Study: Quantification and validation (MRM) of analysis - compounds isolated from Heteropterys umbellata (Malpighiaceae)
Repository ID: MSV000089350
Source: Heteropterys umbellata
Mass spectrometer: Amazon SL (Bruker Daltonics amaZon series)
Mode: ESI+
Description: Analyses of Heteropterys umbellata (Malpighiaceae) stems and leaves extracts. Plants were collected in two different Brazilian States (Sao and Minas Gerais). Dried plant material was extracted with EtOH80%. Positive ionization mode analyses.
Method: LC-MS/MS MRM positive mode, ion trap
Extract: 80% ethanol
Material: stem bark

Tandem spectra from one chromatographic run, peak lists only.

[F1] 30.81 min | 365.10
363.14 / 55
365.08 / 100
365.32 / 41

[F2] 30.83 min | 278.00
276.12 / 59
278.06 / 100
278.39 / 13

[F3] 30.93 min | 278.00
276.07 / 100
276.32 / 12
278.06 / 58
278.28 / 12

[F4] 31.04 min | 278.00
276.04 / 100
276.32 / 17
278.03 / 34
278.28 / 20

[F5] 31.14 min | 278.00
276.14 / 71
278.08 / 81
278.29 / 100

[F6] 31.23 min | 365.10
363.22 / 27
365.30 / 100

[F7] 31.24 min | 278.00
276.15 / 45
278.26 / 100

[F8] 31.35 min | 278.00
276.05 / 4
277.71 / 14
278.09 / 100

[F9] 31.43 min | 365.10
363.09 / 66
365.16 / 100

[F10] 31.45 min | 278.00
276.24 / 14
277.72 / 18
278.07 / 100
278.26 / 26

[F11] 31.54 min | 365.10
363.08 / 75
364.76 / 3
365.16 / 100
365.37 / 38

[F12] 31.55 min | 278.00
276.08 / 9
276.26 / 9
278.22 / 100

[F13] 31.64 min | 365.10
363.10 / 35
365.00 / 13
365.31 / 100

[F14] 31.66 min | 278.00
276.03 / 19
276.25 / 29
278.14 / 100
278.36 / 8

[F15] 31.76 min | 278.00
276.02 / 29
276.25 / 72
277.88 / 33
278.13 / 100

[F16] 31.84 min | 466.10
464.05 / 13
466.00 / 46
466.20 / 100

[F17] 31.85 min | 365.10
363.08 / 35
365.11 / 100
365.43 / 40

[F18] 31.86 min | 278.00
276.04 / 10
278.03 / 100

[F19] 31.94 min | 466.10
464.05 / 29
465.99 / 100
466.23 / 15

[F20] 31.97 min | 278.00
276.06 / 61
276.46 / 20
278.07 / 100
278.23 / 7

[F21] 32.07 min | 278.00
276.12 / 79
276.43 / 22
278.08 / 100

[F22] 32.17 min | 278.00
276.25 / 58
278.04 / 100

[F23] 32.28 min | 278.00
276.04 / 74
276.28 / 37
278.05 / 100

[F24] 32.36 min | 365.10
363.17 / 46
365.16 / 100

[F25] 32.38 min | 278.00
276.22 / 100
278.06 / 52
278.27 / 50

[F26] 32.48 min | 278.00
276.06 / 56
276.30 / 36
278.02 / 100
278.28 / 42

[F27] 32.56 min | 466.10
465.26 / 100
466.12 / 67
466.39 / 15

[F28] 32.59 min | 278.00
275.77 / 12
276.13 / 56
278.03 / 100

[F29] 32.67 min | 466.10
464.99 / 100
465.30 / 53
466.12 / 68
466.39 / 15

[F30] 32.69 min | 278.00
275.77 / 10
276.20 / 59
278.05 / 100
278.29 / 3

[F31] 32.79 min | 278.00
275.71 / 43
276.24 / 76
278.08 / 100
278.26 / 20

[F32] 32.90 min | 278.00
275.71 / 42
276.43 / 24
277.62 / 32
277.99 / 91
278.22 / 100

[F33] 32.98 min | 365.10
363.23 / 10
365.17 / 100

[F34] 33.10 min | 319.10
316.93 / 43
317.30 / 2
319.11 / 100
319.39 / 18

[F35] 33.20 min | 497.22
169.09 / 57
209.03 / 67
227.16 / 56
237.04 / 61
279.21 / 53
309.15 / 48
343.23 / 49
461.23 / 48
478.37 / 75
479.25 / 100

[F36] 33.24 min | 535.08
251.12 / 30
255.10 / 100
269.18 / 33
271.01 / 36
283.05 / 50
313.18 / 35
329.23 / 29
359.22 / 29
476.82 / 35
499.18 / 39

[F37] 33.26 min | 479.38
283.32 / 26
292.83 / 53
335.20 / 47
357.32 / 100
361.33 / 30
362.19 / 36
417.08 / 16
419.42 / 46
432.82 / 22
461.31 / 35

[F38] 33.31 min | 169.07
109.39 / 100
109.81 / 11
110.35 / 9
111.32 / 12
123.22 / 32
141.19 / 21
150.16 / 6
151.02 / 18
152.09 / 7
169.17 / 6

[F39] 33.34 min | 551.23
197.15 / 83
211.03 / 74
255.09 / 51
269.12 / 50
271.09 / 50
327.11 / 42
329.07 / 42
403.20 / 63
476.24 / 58
477.23 / 100

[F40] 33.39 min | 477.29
196.94 / 43
255.10 / 52
271.19 / 17
285.19 / 22
311.07 / 76
311.52 / 6
402.20 / 58
411.20 / 44
443.19 / 100
443.63 / 8

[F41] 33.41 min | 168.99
108.08 / 4
109.40 / 100
109.77 / 16
123.23 / 27
123.58 / 4
124.24 / 8
127.30 / 6
141.14 / 13
151.11 / 32
169.12 / 5

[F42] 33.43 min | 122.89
119.31 / 1
121.29 / 10
123.26 / 100

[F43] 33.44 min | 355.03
295.22 / 10
296.30 / 3
313.39 / 20
314.31 / 4
319.20 / 3
331.27 / 100
331.69 / 10
332.24 / 13
355.26 / 7

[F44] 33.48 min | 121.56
121.20 / 100
121.66 / 9

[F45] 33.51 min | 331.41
111.32 / 2
296.32 / 2
313.29 / 6
314.44 / 1
316.34 / 2
331.29 / 100
331.74 / 14

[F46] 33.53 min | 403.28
155.07 / 40
183.17 / 57
203.20 / 28
254.07 / 100
283.07 / 30
342.07 / 36
345.20 / 28
349.20 / 29
385.20 / 53
393.20 / 70

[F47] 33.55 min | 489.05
237.19 / 45
245.95 / 37
297.20 / 55
333.07 / 41
431.01 / 58
452.19 / 82
453.39 / 45
455.29 / 40
470.11 / 100
475.32 / 47
